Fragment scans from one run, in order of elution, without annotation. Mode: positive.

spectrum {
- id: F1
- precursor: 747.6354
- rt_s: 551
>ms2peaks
59.064/15
88.077/100
88.113/81
89.079/27
89.117/22
184.076/32
680.634/16
681.628/66
687.631/65
747.630/47
}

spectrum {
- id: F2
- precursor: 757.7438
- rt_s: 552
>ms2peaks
55.058/2
83.087/6
100.114/76
337.241/2
338.245/2
697.590/6
755.317/1
755.355/1
757.743/100
}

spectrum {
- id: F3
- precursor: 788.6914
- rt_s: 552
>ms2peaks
100.113/7
184.073/100
185.076/10
577.498/4
577.521/3
602.524/3
687.587/4
770.719/3
771.573/5
771.648/6
}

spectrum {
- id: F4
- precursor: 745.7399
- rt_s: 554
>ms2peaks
70.069/3
88.076/100
88.113/77
184.072/5
604.533/8
645.595/4
646.596/8
680.605/3
685.608/3
687.578/6
}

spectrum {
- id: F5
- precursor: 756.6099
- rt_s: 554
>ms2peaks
100.113/5
184.073/2
337.241/15
360.352/1
397.294/2
416.313/1
636.528/1
696.578/32
721.620/1
756.603/100
}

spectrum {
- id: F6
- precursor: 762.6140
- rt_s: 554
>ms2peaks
184.072/5
463.375/8
465.394/11
491.410/6
547.467/3
573.482/4
601.520/9
680.617/44
702.604/2
762.623/100
}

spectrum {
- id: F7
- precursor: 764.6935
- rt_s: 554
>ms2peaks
100.113/13
369.351/4
466.399/1
467.402/1
579.531/7
603.524/1
682.625/5
702.601/6
746.680/2
764.686/100
}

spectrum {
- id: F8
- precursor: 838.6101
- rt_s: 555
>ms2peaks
419.242/4
543.440/5
595.471/4
597.484/4
599.503/4
761.498/20
773.539/13
778.586/42
791.546/10
838.621/100
}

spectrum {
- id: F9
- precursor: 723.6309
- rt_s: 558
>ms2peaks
59.062/24
88.114/20
424.389/34
540.480/17
551.329/34
607.390/37
608.573/53
636.667/27
663.454/91
688.633/100
}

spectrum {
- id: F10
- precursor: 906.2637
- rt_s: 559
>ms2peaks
221.085/4
267.000/1
281.050/4
341.019/5
355.069/12
415.035/1
429.087/18
503.109/1
889.225/1
906.257/100
}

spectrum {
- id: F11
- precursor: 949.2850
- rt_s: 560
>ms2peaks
59.062/4
100.113/1
931.760/1
949.282/100
}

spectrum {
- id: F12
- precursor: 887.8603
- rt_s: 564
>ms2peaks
88.113/10
574.491/26
575.492/37
576.495/34
770.725/9
782.727/13
786.596/18
800.750/8
870.721/28
887.850/100
}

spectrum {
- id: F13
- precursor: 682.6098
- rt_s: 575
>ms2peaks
161.131/3
243.212/3
259.245/3
279.228/3
287.270/3
297.244/10
369.349/100
665.465/4
665.589/11
682.618/19
}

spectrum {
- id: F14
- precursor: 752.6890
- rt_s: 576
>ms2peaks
88.113/69
361.271/46
453.391/71
479.412/71
481.428/55
493.424/47
507.443/36
535.466/59
563.494/43
577.519/100
}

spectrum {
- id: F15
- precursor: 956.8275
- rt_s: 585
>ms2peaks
88.079/2
88.114/6
100.113/2
635.490/2
873.687/5
874.692/100
898.690/5
898.714/2
939.797/2
947.735/5
}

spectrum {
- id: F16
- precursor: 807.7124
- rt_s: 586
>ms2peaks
59.064/7
184.074/29
185.068/5
508.432/3
509.458/5
525.488/3
624.506/3
742.389/4
772.641/5
807.714/100
}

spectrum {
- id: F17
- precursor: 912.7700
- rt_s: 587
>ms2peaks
88.114/3
575.503/3
599.505/3
601.520/68
603.536/31
613.482/4
615.503/2
877.724/2
895.738/19
912.773/100
}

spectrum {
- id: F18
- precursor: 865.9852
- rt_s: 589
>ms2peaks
88.113/100
89.117/20
550.498/20
577.519/50
578.511/45
592.497/20
830.735/18
846.044/18
848.720/30
848.757/30
}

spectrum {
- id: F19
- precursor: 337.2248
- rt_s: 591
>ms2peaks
88.112/77
100.110/45
167.151/39
181.094/40
193.105/83
236.141/69
254.135/24
278.105/100
279.083/100
337.223/82
}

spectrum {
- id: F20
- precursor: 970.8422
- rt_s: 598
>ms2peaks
337.272/15
621.300/8
623.501/80
625.517/48
647.500/11
649.516/100
673.517/18
697.519/8
845.545/11
953.765/36
}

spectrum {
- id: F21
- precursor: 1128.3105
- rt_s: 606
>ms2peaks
221.084/3
281.052/4
295.103/2
341.016/2
355.071/11
429.089/12
503.106/3
902.742/3
1111.281/4
1128.314/100
}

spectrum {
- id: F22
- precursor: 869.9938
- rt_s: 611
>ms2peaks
113.104/25
184.075/24
265.265/19
570.528/14
573.475/43
574.481/71
587.603/43
782.577/100
}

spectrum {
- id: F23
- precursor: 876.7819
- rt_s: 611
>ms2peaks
576.503/7
577.507/14
578.515/15
579.519/12
580.531/4
601.508/9
602.514/13
603.517/10
859.758/12
876.784/100
}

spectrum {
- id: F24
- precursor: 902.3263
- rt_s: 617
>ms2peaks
578.521/47
579.527/86
580.529/60
597.864/63
601.517/24
602.520/25
613.895/30
628.535/30
884.772/32
902.324/100
}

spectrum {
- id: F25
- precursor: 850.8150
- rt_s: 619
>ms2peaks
549.485/11
550.489/32
551.496/47
552.505/52
553.507/53
575.502/30
576.505/86
577.507/100
578.520/20
579.523/24
}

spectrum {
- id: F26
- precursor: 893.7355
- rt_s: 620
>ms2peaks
88.117/44
297.177/61
343.171/87
577.503/28
578.501/85
578.520/85
806.564/100
828.632/34
}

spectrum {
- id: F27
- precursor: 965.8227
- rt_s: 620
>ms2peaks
59.063/4
598.490/2
615.491/2
643.537/2
880.688/4
880.743/100
905.748/4
962.712/2
965.831/83
}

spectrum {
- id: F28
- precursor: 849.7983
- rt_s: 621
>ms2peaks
549.487/10
550.490/19
551.503/32
552.506/57
575.502/51
576.505/100
577.517/9
578.520/19
604.534/4
832.744/3
}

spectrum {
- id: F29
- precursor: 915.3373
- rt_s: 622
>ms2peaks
609.866/6
610.872/61
611.878/65
612.884/43
613.890/17
614.892/2
915.330/100
}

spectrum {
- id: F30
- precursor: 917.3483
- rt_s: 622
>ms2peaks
610.872/1
611.879/16
612.883/100
613.890/72
614.895/10
914.414/1
917.341/94
}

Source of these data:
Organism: Homo sapiens
Method: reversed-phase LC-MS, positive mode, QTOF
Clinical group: scleroderma with PAH
Material: plasma
Treatment: peak exercise
Study: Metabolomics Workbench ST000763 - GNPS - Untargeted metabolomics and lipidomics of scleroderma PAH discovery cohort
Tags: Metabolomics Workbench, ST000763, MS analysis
